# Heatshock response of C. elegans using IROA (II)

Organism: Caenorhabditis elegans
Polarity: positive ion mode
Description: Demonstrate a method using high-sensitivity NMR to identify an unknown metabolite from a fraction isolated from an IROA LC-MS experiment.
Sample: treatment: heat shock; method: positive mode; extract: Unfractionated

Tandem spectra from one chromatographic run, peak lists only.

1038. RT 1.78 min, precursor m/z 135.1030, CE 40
70.0652 9
71.0686 4
72.0719 5
73.0753 27
74.0786 100
87.0820 2
88.0386 2
89.0419 6
133.1052 3
135.1031 34

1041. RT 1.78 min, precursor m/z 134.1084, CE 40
70.0652 14
71.0685 5
72.0719 10
73.0753 29
74.0786 100
87.0820 2
89.0418 3

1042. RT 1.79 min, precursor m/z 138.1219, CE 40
56.9425 5
72.0719 3
72.9372 4
73.0753 24
74.0786 100
74.9529 11
75.0849 3
84.9599 3
88.9320 4
89.0419 8
90.9478 8
91.0399 3
118.9427 13
121.0399 4
136.0617 5
138.1219 35

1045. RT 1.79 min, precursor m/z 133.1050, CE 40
70.0653 29
71.0686 33
72.0719 23
73.0753 55
74.0786 100
85.0284 2
87.0819 4
88.0387 2
131.0897 9
133.1053 6

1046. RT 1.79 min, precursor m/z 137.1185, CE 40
73.0753 5
74.0786 100
74.9528 3
89.0419 4
90.9478 2
118.9427 3
135.1031 26
137.1184 2

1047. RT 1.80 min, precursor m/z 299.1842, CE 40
60.0721 15
61.0755 100
76.0943 3
77.0621 5
84.0445 4
87.0545 3
88.0579 8
89.0976 3
102.0735 3
119.1003 3
120.1034 7
130.9387 2
135.0667 3
148.0983 4
149.1017 9
177.1242 2
218.1584 2
224.1331 2

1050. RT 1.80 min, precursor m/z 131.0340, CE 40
70.0653 100
71.0686 25
72.0720 4
129.0560 2

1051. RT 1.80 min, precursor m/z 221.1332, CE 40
60.0439 3
100.0771 4
104.1070 2
114.0848 20
115.0881 100
161.0934 10
162.0969 40
173.1213 4
174.1246 11
219.1746 4

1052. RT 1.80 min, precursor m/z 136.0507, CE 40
73.0753 16
74.0786 100
74.9528 2
89.0418 2
118.9425 2
134.0998 6

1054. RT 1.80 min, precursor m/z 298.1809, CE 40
59.0688 2
60.0721 19
61.0755 100
76.0942 4
77.0621 5
84.0445 5
87.0545 4
88.0578 8
89.0975 4
101.0705 2
102.0736 4
119.1000 3
120.1034 8
130.9386 4
134.0634 2
135.0667 3
136.0617 2
148.0983 4
149.1018 8
216.1520 2
218.1584 3

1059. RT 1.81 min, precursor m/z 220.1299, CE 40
60.0438 3
72.9372 3
100.0771 4
104.1069 3
113.0813 2
114.0847 24
115.0881 100
118.9426 3
141.9588 2
160.0889 2
161.0934 12
162.0969 42
173.1211 5
174.1245 12
203.1425 4

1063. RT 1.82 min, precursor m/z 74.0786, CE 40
55.0546 1
56.0498 4
56.0579 1
56.9425 2
56.9651 2
57.0338 2
57.0532 1
57.0576 1
58.0646 3
72.0445 1
72.0631 1
72.0720 6
72.0809 8
74.0786 100
